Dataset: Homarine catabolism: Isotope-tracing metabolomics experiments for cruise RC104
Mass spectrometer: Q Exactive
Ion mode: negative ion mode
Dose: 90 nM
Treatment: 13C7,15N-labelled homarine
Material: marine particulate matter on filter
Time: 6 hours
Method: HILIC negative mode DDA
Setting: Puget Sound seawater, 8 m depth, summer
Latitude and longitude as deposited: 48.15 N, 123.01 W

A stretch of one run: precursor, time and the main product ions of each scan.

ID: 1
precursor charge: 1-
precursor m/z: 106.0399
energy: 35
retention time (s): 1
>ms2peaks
106.0399; 999
65.0133; 143
64.0181; 118
59.9953; 13
79.0289; 8

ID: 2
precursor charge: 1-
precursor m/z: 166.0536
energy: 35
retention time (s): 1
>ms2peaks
166.0534; 999
79.9561; 498
80.9639; 37

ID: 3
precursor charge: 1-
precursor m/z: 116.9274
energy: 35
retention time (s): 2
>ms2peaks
116.9274; 999
99.9246; 192
90.0086; 16
73.0282; 6

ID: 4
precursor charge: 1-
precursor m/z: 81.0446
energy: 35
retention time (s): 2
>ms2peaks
81.0446; 999
65.0133; 187
64.0180; 48

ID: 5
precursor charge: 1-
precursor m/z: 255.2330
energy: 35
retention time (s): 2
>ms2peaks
255.2328; 999

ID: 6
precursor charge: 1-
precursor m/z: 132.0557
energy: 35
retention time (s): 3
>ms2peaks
91.0289; 999
132.0556; 870
67.0289; 681
105.0446; 276
81.0445; 194
65.0133; 156
93.0000; 68
77.0132; 64
64.0180; 50
50.0024; 49
65.9823; 29
104.9067; 28
129.8858; 28
86.0944; 27

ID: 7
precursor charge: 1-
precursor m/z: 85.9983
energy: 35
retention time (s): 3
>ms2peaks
85.9984; 999
66.8907; 10
68.9788; 10
51.0720; 9

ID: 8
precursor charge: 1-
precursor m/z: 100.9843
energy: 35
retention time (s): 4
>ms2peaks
56.9946; 999
58.0287; 536
74.9925; 532
60.9918; 286
84.9500; 286
86.9851; 254
64.9801; 234
90.8810; 223

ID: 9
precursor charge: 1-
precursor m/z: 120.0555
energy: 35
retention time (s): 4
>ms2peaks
120.0556; 999
61.9872; 84
79.0288; 45
102.9221; 43
103.9190; 36
65.9973; 27
65.0132; 24
95.8774; 19
81.0994; 18
71.8979; 17
66.0871; 17
68.9998; 17

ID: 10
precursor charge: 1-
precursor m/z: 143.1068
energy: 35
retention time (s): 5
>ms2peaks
99.9245; 999
143.1067; 707
76.9901; 132
115.0649; 47
65.9972; 46

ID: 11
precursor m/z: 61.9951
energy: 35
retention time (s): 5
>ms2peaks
61.9872; 999
61.9951; 204

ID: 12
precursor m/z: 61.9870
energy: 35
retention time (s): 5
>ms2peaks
61.9872; 999
61.9952; 228
